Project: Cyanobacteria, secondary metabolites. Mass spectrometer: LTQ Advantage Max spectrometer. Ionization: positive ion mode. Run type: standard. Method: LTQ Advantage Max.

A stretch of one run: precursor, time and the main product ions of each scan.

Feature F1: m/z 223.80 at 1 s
81.018; 6.4
90.987; 4.0
96.942; 18.5
98.893; 2.6
109.089; 5.2
114.084; 7.2
114.954; 2.2
116.062; 4.1
121.102; 2.5
125.086; 18.9
137.956; 2.4
138.932; 2.5
139.934; 10.7
142.879; 3.4
145.083; 3.4
148.085; 2.0
154.040; 3.7
163.093; 3.9
168.172; 5.4
180.070; 6.7
181.910; 5.2
182.855; 5.5
187.119; 2.7
195.241; 2.8
200.197; 23.5
200.890; 100.0
205.073; 5.2
206.055; 8.4

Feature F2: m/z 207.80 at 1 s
93.123; 10.6
105.020; 60.2
123.038; 4.1
124.162; 7.7
124.891; 29.8
126.079; 20.2
128.071; 13.7
133.084; 17.6
148.032; 50.1
151.886; 62.6
161.069; 5.2
162.128; 10.9
164.060; 24.5
180.133; 100.0
184.096; 93.2
185.003; 79.4
191.073; 13.8
194.002; 19.7

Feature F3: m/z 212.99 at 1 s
68.993; 2.2
71.015; 4.6
81.112; 10.2
84.974; 3.8
100.865; 8.8
107.053; 11.6
109.036; 11.4
114.038; 1.9
120.998; 4.0
122.906; 7.9
124.855; 2.8
129.125; 6.9
140.082; 6.6
144.187; 5.7
149.008; 6.9
153.054; 9.3
155.906; 4.9
157.009; 14.7
158.900; 5.9
166.966; 10.3
171.027; 4.6
177.197; 35.5
185.110; 33.1
188.113; 5.7
189.793; 8.1
195.046; 100.0
201.998; 3.0
202.917; 10.9

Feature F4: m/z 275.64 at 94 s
90.895; 28.1
129.127; 13.1
138.923; 11.0
147.135; 10.0
160.999; 25.1
171.039; 48.1
172.093; 11.1
173.135; 20.7
188.054; 16.1
189.040; 21.9
191.118; 7.9
202.940; 12.6
207.065; 29.1
215.253; 24.6
217.128; 100.0
229.154; 9.6
230.970; 11.0
231.887; 42.1
235.110; 7.0
244.183; 12.7
247.189; 18.7
252.016; 27.8
252.889; 48.7
257.120; 85.2
258.270; 33.0
266.140; 21.5
267.891; 16.4
272.200; 27.9

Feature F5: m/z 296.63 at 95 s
90.994; 9.0
133.158; 8.5
146.106; 19.3
159.033; 53.7
161.157; 15.3
162.048; 17.8
165.121; 12.5
166.030; 19.9
167.076; 31.2
180.967; 6.0
207.992; 10.5
208.775; 11.0
212.141; 6.2
221.989; 7.9
228.114; 13.2
228.826; 36.8
234.886; 27.5
238.873; 17.4
251.092; 27.1
251.943; 8.1
260.224; 100.0
261.182; 15.7
278.056; 97.0
279.251; 21.3
284.273; 15.9
285.859; 56.6
288.339; 6.2
290.877; 8.3

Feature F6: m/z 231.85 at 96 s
103.085; 10.0
115.974; 17.4
126.962; 5.8
130.019; 12.7
133.097; 5.7
138.023; 21.7
144.980; 24.3
157.144; 9.4
159.017; 56.7
161.118; 11.4
161.946; 28.8
163.988; 5.5
174.917; 29.7
184.934; 9.3
187.143; 18.3
187.907; 19.7
189.131; 15.6
190.891; 20.3
204.167; 38.2
213.051; 69.2
214.116; 26.8
217.875; 19.2
219.057; 27.7
219.976; 13.7
221.829; 43.2
224.757; 5.9
226.153; 100.0
226.874; 19.8

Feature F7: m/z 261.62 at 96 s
112.897; 5.8
129.136; 4.1
135.047; 6.2
138.940; 3.8
147.115; 3.2
148.149; 2.6
155.997; 2.9
163.984; 4.2
176.128; 2.9
178.167; 11.4
187.012; 9.8
193.063; 2.5
201.036; 2.5
203.000; 3.9
203.986; 2.3
205.005; 3.2
205.834; 2.9
215.006; 12.4
215.955; 13.0
217.081; 10.7
220.038; 12.5
225.047; 9.9
229.143; 9.5
232.778; 41.7
243.017; 100.0
249.156; 7.9
250.092; 24.9
251.769; 11.8

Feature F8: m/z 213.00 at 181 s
80.957; 10.3
85.885; 3.0
94.925; 17.9
97.099; 7.0
99.024; 14.0
110.954; 11.0
114.056; 3.3
121.048; 32.0
123.019; 2.5
139.064; 3.9
152.891; 16.4
154.888; 16.4
156.919; 7.8
163.157; 6.1
168.970; 9.6
177.087; 41.9
181.001; 8.2
182.978; 9.4
184.974; 17.7
186.171; 5.2
189.844; 5.2
195.130; 100.0

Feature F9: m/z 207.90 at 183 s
95.926; 9.3
102.866; 9.4
105.017; 100.0
106.967; 22.0
129.111; 22.3
134.984; 53.7
136.092; 10.7
137.068; 9.9
139.925; 24.4
148.035; 52.4
148.972; 20.5
151.985; 79.4
159.866; 22.1
161.804; 13.9
166.019; 10.5
183.984; 11.8
184.991; 82.4
187.103; 4.9
190.027; 42.2
196.028; 9.0
202.930; 11.3

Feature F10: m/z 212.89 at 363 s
73.889; 4.8
83.016; 22.6
108.910; 24.5
111.861; 7.0
113.063; 9.7
114.934; 12.0
121.124; 23.6
125.140; 3.4
129.040; 6.8
137.165; 7.4
138.095; 5.5
138.957; 14.8
142.850; 4.4
152.063; 4.3
153.166; 5.6
154.872; 9.6
166.930; 14.1
171.063; 22.3
172.035; 4.8
177.059; 35.3
184.801; 9.4
195.063; 100.0
198.204; 11.0

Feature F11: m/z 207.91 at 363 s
105.054; 30.5
115.891; 17.8
123.060; 11.4
131.033; 7.3
134.158; 3.7
148.080; 100.0
149.887; 12.9
151.897; 26.3
161.892; 6.4
179.796; 10.0
184.894; 31.0

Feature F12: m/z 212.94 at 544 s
74.041; 9.9
81.034; 4.9
83.087; 5.4
94.925; 22.5
99.096; 9.1
114.035; 9.0
120.941; 32.9
123.056; 8.7
124.026; 5.2
125.028; 9.7
135.029; 10.6
142.852; 18.3
153.097; 23.7
157.103; 24.1
168.832; 12.4
171.047; 19.1
177.156; 100.0
181.125; 5.2
182.024; 12.1
185.092; 15.2
195.036; 98.6
207.901; 7.9
209.162; 8.2
